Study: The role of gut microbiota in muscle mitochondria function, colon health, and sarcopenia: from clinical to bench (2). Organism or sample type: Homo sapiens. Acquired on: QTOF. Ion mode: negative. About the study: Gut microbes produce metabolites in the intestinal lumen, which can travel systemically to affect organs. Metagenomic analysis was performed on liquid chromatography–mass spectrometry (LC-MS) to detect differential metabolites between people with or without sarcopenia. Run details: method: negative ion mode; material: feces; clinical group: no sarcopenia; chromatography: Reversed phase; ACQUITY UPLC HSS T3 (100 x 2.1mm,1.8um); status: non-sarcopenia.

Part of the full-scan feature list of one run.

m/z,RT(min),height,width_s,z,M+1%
271.129,2.13,5.0e2,2,-,-
141.017,2.13,4.4e2,30,-,-
305.042,2.13,3.5e2,2,-,-
251.097,2.14,1.1e3,4,-,-
230.103,2.14,8.7e2,3,-,-
269.067,2.14,7.9e2,5,-,-
214.880,2.14,3.7e2,29,-,-
429.907,2.14,2.9e2,2,-,-
122.894,2.14,1.3e3,58,-,-
189.858,2.14,5.2e2,111,-,-
431.905,2.14,3.3e2,2,-,-
393.893,2.15,3.0e2,4,-,-
203.056,2.16,9.4e2,5,-,-
117.056,2.16,7.0e2,4,-,-
223.843,2.16,4.3e2,32,-,-
195.933,2.16,3.5e2,4,-,-
216.088,2.17,1.3e3,5,-,-
211.083,2.17,1.1e3,4,-,-
124.891,2.17,4.0e2,52,-,-
373.172,2.17,3.7e2,2,-,-
330.203,2.17,3.5e2,2,-,-
245.894,2.17,2.9e2,8,-,-
316.151,2.18,4.9e2,5,-,-
408.177,2.18,4.1e2,7,-,-
221.093,2.18,3.4e2,2,-,-
203.833,2.18,2.8e2,5,-,-
236.056,2.19,6.1e2,5,-,-
97.961,2.19,3.1e2,2,-,-
297.061,2.20,9.7e2,4,-,-
311.113,2.20,7.4e2,5,-,-
158.847,2.20,3.1e2,9,-,-
189.076,2.21,9.1e2,3,-,-
346.161,2.21,4.1e2,3,-,-
302.172,2.21,4.1e2,6,-,-
253.071,2.21,3.9e2,2,-,-
229.108,2.22,3.6e2,5,-,-
115.040,2.23,3.2e2,11,-,-
186.023,2.24,1.4e3,4,-,-
295.046,2.24,7.3e2,5,-,-
189.040,2.24,3.4e2,3,-,-
233.103,2.25,6.4e2,4,-,-
187.061,2.25,5.8e2,5,-,-
168.042,2.25,4.9e2,2,-,-
111.020,2.25,4.4e2,2,-,-
225.077,2.26,1.2e3,3,-,-
260.114,2.26,4.6e2,2,-,-
235.107,2.26,4.3e2,2,-,-
162.056,2.27,1.1e3,3,-,-
159.032,2.27,6.7e2,3,-,-
232.975,2.28,4.2e2,119,-,-
251.030,2.28,3.5e2,3,-,-
135.045,2.28,3.0e2,2,-,-
393.893,2.28,2.7e2,6,-,-
94.031,2.29,2.9e2,3,-,-
257.066,2.30,9.7e2,5,-,-
241.108,2.30,7.5e2,3,-,-
99.009,2.30,3.6e2,3,-,-
210.077,2.30,3.3e2,2,-,-
124.041,2.31,7.8e2,3,-,-
344.902,2.31,4.3e2,2,-,-
213.076,2.32,5.8e2,7,-,-
258.048,2.32,4.8e2,2,-,-
280.030,2.33,7.9e2,3,-,-
315.002,2.33,7.7e2,3,-,-
293.019,2.33,7.4e2,3,-,-
110.036,2.33,7.0e2,3,-,-
194.045,2.33,6.6e2,3,-,-
453.198,2.33,5.7e2,7,-,-
373.885,2.33,5.7e2,2,-,-
136.039,2.33,5.6e2,2,-,-
371.889,2.33,5.3e2,3,-,-
309.045,2.33,4.3e2,3,-,-
389.096,2.33,4.2e2,3,-,-
346.899,2.33,4.0e2,2,-,-
383.902,2.33,5.3e2,3,-,-
385.899,2.33,4.1e2,2,-,-
138.030,2.35,6.4e2,4,-,-
331.869,2.36,5.7e2,2,-,-
95.014,2.36,3.6e2,2,-,-
384.934,2.36,3.5e2,23,-,-
81.035,2.37,9.7e2,4,-,-
93.035,2.37,8.4e2,3,-,-
168.031,2.37,7.4e2,3,-,-
207.107,2.37,3.7e2,2,-,-
293.113,2.38,4.7e2,3,-,-
369.028,2.38,4.5e2,8,-,-
203.056,2.38,5.1e2,3,-,-
295.081,2.38,4.5e2,4,-,-
214.880,2.39,3.4e2,4,-,-
229.155,2.40,1.1e3,4,-,-
166.051,2.40,6.4e2,2,-,-
342.166,2.40,4.5e2,2,-,-
158.847,2.40,3.9e2,9,-,-
330.166,2.40,3.8e2,13,-,-
277.071,2.40,3.3e2,2,-,-
331.118,2.40,2.9e2,2,-,-
101.061,2.41,9.2e2,3,-,-
210.041,2.41,8.4e2,4,-,-
83.051,2.41,8.3e2,3,-,-
305.892,2.41,3.7e2,2,-,-
173.081,2.41,3.3e2,7,-,-
255.936,2.43,3.3e2,10,-,-
200.030,2.43,1.2e3,3,-,-
157.087,2.43,1.1e3,3,-,-
321.100,2.43,7.7e2,3,-,-
187.061,2.43,5.4e2,3,-,-
229.108,2.43,3.1e2,2,-,-
115.041,2.43,3.0e2,3,-,-
223.062,2.43,2.7e2,2,-,-
268.095,2.44,1.4e3,3,-,-
358.980,2.44,1.0e3,3,-,-
392.960,2.44,9.2e2,3,-,-
394.956,2.44,8.7e2,2,-,-
330.088,2.44,7.9e2,2,-,-
102.056,2.44,6.8e2,2,-,-
201.077,2.44,5.7e2,6,-,-
255.046,2.44,4.2e2,4,-,-
189.076,2.45,7.6e2,2,-,-
270.094,2.45,5.2e2,2,-,-
317.095,2.45,4.5e2,2,-,-
243.897,2.45,3.6e2,4,-,-
285.030,2.46,7.0e2,3,-,-
429.908,2.46,6.7e2,2,-,-
431.905,2.46,5.2e2,2,-,-
300.110,2.48,1.0e3,3,-,-
379.092,2.48,8.6e2,3,-,-
406.110,2.48,7.1e2,3,-,-
141.017,2.48,5.0e2,33,-,-
441.084,2.48,3.5e2,2,-,-
179.057,2.48,1.1e3,3,-,-
99.046,2.48,6.2e2,3,-,-
321.061,2.48,3.9e2,4,-,-
367.012,2.49,5.0e2,9,-,-
363.953,2.49,5.0e2,2,-,-
456.209,2.49,3.7e2,2,-,-
237.077,2.49,3.3e2,2,-,-
421.113,2.50,4.8e2,7,-,-
369.028,2.50,3.2e2,5,-,-
365.134,2.51,4.0e2,2,-,-
214.880,2.51,3.2e2,4,-,-
127.040,2.52,5.3e2,3,-,-
265.072,2.52,4.1e2,2,-,-
222.077,2.52,3.9e2,2,-,-
167.033,2.52,3.8e2,3,-,-
265.000,2.52,3.3e2,2,-,-
360.140,2.52,3.2e2,2,-,-
307.889,2.53,1.4e3,3,-,-
305.892,2.53,1.3e3,3,-,-
271.913,2.53,8.5e2,3,-,-
83.051,2.53,7.8e2,3,-,-
267.936,2.53,6.0e2,3,-,-
97.066,2.53,5.1e2,3,-,-
309.886,2.53,4.6e2,2,-,-
357.083,2.53,4.0e2,3,-,-
245.993,2.53,3.8e2,2,-,-
309.061,2.53,3.4e2,2,-,-
172.098,2.53,4.7e2,2,-,-
393.892,2.54,2.7e2,4,-,-
158.847,2.55,3.1e2,11,-,-
453.198,2.56,7.6e2,5,-,-
277.072,2.56,5.0e2,2,-,-
301.213,2.56,4.5e2,2,-,-
288.072,2.57,7.8e2,3,-,-
263.140,2.57,4.6e2,2,-,-
81.035,2.58,1.1e3,3,-,-
389.912,2.58,1.1e3,3,-,-
247.058,2.58,1.0e3,3,-,-
263.051,2.58,9.1e2,2,-,-
345.025,2.58,8.5e2,2,-,-
310.054,2.58,6.4e2,2,-,-
367.982,2.58,6.2e2,2,-,-
323.049,2.58,5.4e2,2,-,-
326.019,2.58,4.9e2,2,-,-
129.056,2.58,9.5e2,17,-,-
270.061,2.58,9.2e2,3,-,-
571.184,2.58,5.8e2,3,-,-
283.035,2.58,5.2e2,2,-,-
137.025,2.58,4.1e2,9,-,-
324.023,2.59,7.5e2,3,-,-
94.030,2.59,5.5e2,3,-,-
121.029,2.59,4.3e2,6,-,-
249.087,2.59,4.2e2,2,-,-
264.087,2.60,1.4e3,4,-,-
211.047,2.60,8.4e2,4,-,-
365.134,2.60,3.0e2,3,-,-
210.044,2.61,9.4e2,8,-,-
189.077,2.61,8.4e2,3,-,-
195.068,2.61,6.3e2,3,-,-
334.056,2.61,5.6e2,4,-,-
97.960,2.61,3.3e2,4,-,-
243.171,2.63,1.3e3,3,-,-
170.082,2.63,2.7e2,2,-,-
386.123,2.63,6.7e2,5,-,-
184.062,2.63,4.3e2,2,-,-
510.988,2.63,4.2e2,3,-,-
207.089,2.64,1.2e3,3,-,-
449.119,2.64,9.4e2,3,-,-
187.061,2.64,4.2e2,3,-,-
243.896,2.64,4.0e2,7,-,-
422.101,2.64,3.9e2,4,-,-
